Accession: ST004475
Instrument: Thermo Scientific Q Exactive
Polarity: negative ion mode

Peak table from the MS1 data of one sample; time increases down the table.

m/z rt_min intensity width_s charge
328.984 8.25 5.9e4 50 -
352.946 8.25 3.3e4 40 -
224.803 8.26 2.1e5 51 -
217.108 8.26 5.8e4 5 -
247.843 8.26 5.6e4 41 -
345.016 8.26 3.3e4 39 -
123.858 8.27 8.6e4 19 -
125.855 8.27 6.5e4 12 -
83.001 8.27 5.7e4 12 -
245.845 8.27 4.9e4 49 -
120.987 8.27 3.0e4 59 -
413.124 8.28 8.9e4 5 -
172.961 8.28 3.1e4 40 -
243.027 8.28 2.9e4 10 -
173.956 8.29 2.8e5 53 -
180.924 8.29 1.3e5 41 -
403.556 8.29 8.2e4 7 2
206.058 8.29 6.6e4 5 -
156.999 8.29 5.2e4 4 -
101.981 8.29 3.4e4 65 -
84.028 8.30 1.3e5 460 -
133.064 8.30 3.1e4 13 -
304.115 8.31 9.4e4 7 -
182.922 8.31 4.2e4 7 -
178.815 8.31 3.3e4 46 -
116.973 8.33 5.0e4 32 -
106.041 8.34 1.2e5 103 -
335.065 8.34 3.6e4 13 -
121.072 8.34 2.9e4 38 -
233.103 8.35 6.8e4 121 -
151.026 8.36 7.4e4 60 -
136.862 8.36 6.2e4 52 -
217.108 8.36 5.0e4 49 -
136.863 8.37 1.9e5 47 -
219.007 8.37 3.0e4 56 -
228.799 8.38 3.5e4 38 -
141.071 8.40 3.2e5 2 -
200.945 8.40 1.7e5 7 -
282.948 8.40 6.7e4 8 -
123.859 8.40 6.1e4 7 -
613.140 8.40 5.8e4 4 -
236.879 8.40 5.6e4 51 -
125.855 8.40 4.7e4 2 -
216.909 8.40 3.9e4 4 -
98.964 8.40 3.8e4 7 -
138.860 8.40 3.6e4 44 -
97.960 8.40 3.0e4 7 -
98.956 8.41 2.0e5 7 -
178.963 8.41 9.5e4 7 -
123.947 8.41 8.4e4 13 -
125.945 8.41 6.4e4 13 -
83.049 8.41 5.5e4 13 -
118.942 8.42 4.1e4 8 -
96.929 8.43 6.1e4 9 -
270.003 8.45 1.8e5 60 -
192.988 8.45 4.2e4 10 -
283.029 8.45 3.0e4 59 -
134.866 8.46 2.1e5 56 -
105.955 8.46 9.5e4 46 -
191.093 8.46 3.3e4 55 -
156.067 8.46 2.9e4 56 -
179.038 8.47 1.8e5 10 -
565.048 8.47 1.8e5 10 1
189.052 8.47 4.8e4 7 -
182.922 8.47 3.7e4 16 -
587.029 8.47 3.3e4 8 -
238.877 8.48 4.6e4 50 -
571.068 8.49 5.7e4 7 -
103.957 8.50 2.0e5 59 -
179.038 8.53 1.8e5 2 -
123.946 8.53 6.7e4 15 -
175.025 8.54 6.1e4 7 -
125.945 8.54 5.1e4 14 -
155.066 8.54 2.9e4 29 -
123.858 8.55 6.1e4 12 -
123.947 8.55 5.3e4 17 -
202.029 8.55 4.5e4 51 -
125.855 8.55 4.4e4 12 -
428.059 8.57 3.7e4 10 -
766.108 8.58 3.3e4 7 -
140.964 8.59 2.8e5 6 -
393.542 8.60 3.8e4 8 -
440.133 8.60 3.3e4 7 -
120.021 8.60 3.2e4 73 -
314.946 8.61 4.7e4 52 -
179.038 8.62 1.8e5 6 -
302.534 8.62 8.5e4 8 2
219.562 8.62 7.1e4 5 2
171.006 8.63 2.1e5 10 -
628.056 8.63 6.1e4 7 -
174.016 8.65 2.1e5 10 -
275.125 8.65 8.1e4 11 -
92.025 8.65 7.4e4 57 -
141.070 8.66 3.2e5 13 -
179.038 8.67 1.7e5 27 1
236.971 8.68 4.8e4 54 -
140.963 8.69 3.2e5 6 -
83.001 8.71 3.9e4 12 -
125.946 8.71 3.3e4 5 -
83.050 8.72 3.2e4 10 -
217.072 8.73 6.0e4 9 -
220.996 8.73 5.9e4 50 -
744.105 8.73 5.3e4 10 1
141.071 8.74 3.2e5 13 -
540.054 8.74 1.7e5 9 1
299.006 8.74 9.8e4 51 -
684.084 8.74 4.3e4 9 -
140.963 8.76 3.2e5 7 -
141.071 8.78 2.8e5 3 -
218.006 8.79 1.5e5 53 -
164.021 8.79 2.9e4 25 -
159.939 8.82 2.0e5 15 -
100.926 8.84 7.0e4 27 -
337.001 8.85 4.5e4 12 -
256.996 8.85 4.1e4 53 -
97.931 8.85 3.6e4 20 -
221.060 8.85 3.5e4 18 -
141.071 8.86 3.0e5 5 -
143.991 8.86 1.4e5 86 -
323.029 8.86 9.8e4 9 -
613.140 8.86 7.2e4 6 1
161.936 8.86 5.1e4 14 -
118.927 8.86 4.8e4 15 -
142.925 8.86 3.6e4 17 -
140.963 8.88 3.0e5 7 -
144.916 8.88 5.4e4 26 -
174.992 8.89 2.6e5 56 -
141.071 8.90 2.7e5 4 -
111.009 8.91 7.8e4 8 -
187.905 8.91 4.5e4 20 -
129.020 8.92 2.7e5 20 1
252.486 8.92 4.6e4 6 -
132.982 8.92 4.4e4 54 -
181.014 8.92 3.2e4 56 -
568.058 8.94 6.1e4 7 1
571.068 8.95 1.4e5 7 1
587.030 8.95 6.2e4 7 -
165.019 8.98 2.2e5 13 -
203.056 9.01 7.3e4 53 -
205.072 9.02 1.4e5 10 1
280.957 9.04 4.4e4 39 -
161.046 9.05 2.7e5 13 1
123.027 9.06 6.2e4 27 -
189.040 9.07 7.8e4 25 -
83.001 9.07 3.9e4 12 -
131.035 9.09 2.4e5 11 1
98.972 9.09 2.2e5 11 -
173.045 9.09 1.2e5 180 -
297.107 9.09 4.9e4 6 -
156.997 9.09 4.4e4 21 -
96.976 9.10 1.8e5 27 -
304.061 9.10 5.9e4 6 -
410.564 9.11 3.1e4 6 -
191.056 9.12 9.9e4 17 -
198.954 9.12 6.1e4 42 -
354.061 9.12 3.2e4 5 -
141.071 9.13 2.0e5 3 -
177.040 9.15 7.6e4 20 -
83.050 9.17 3.5e4 13 -
179.038 9.18 1.8e5 6 -
141.071 9.19 2.0e5 6 -
175.025 9.19 1.1e5 23 -
205.035 9.19 8.4e4 13 -
169.985 9.20 1.9e5 8 -
238.870 9.20 4.2e4 15 -
148.033 9.21 4.1e4 25 -
96.977 9.21 3.0e4 105 -
162.893 9.22 6.6e4 16 -
240.871 9.22 6.3e4 15 -
259.022 9.22 5.9e4 10 -
237.871 9.22 3.7e4 16 -
168.043 9.22 3.2e4 14 -
448.004 9.23 6.2e4 13 -
156.895 9.23 4.0e4 15 -
234.872 9.24 3.4e4 15 -
164.895 9.24 3.1e4 16 -
160.893 9.26 4.9e4 15 -
159.894 9.26 4.5e4 15 -
140.963 9.28 2.0e5 10 -
179.038 9.28 1.9e5 6 -
148.907 9.28 7.0e4 93 -
122.033 9.29 1.5e5 4 -
505.979 9.29 1.1e5 6 -
83.001 9.29 4.3e4 32 -
252.988 9.29 4.2e4 4 -
118.927 9.30 4.2e4 5 -
179.038 9.31 2.0e5 62 -
289.010 9.32 1.7e5 7 2
601.009 9.33 4.9e4 8 -
338.067 9.34 8.3e4 6 -
161.936 9.36 8.7e4 11 -
142.925 9.36 6.4e4 12 -
164.021 9.37 4.1e4 16 -
136.892 9.38 2.3e5 11 -
114.934 9.38 1.5e5 15 -
236.953 9.38 1.1e5 14 -
410.564 9.38 1.1e5 6 2
135.895 9.38 9.5e4 9 -
192.911 9.38 5.8e4 15 -
132.900 9.38 3.9e4 8 -
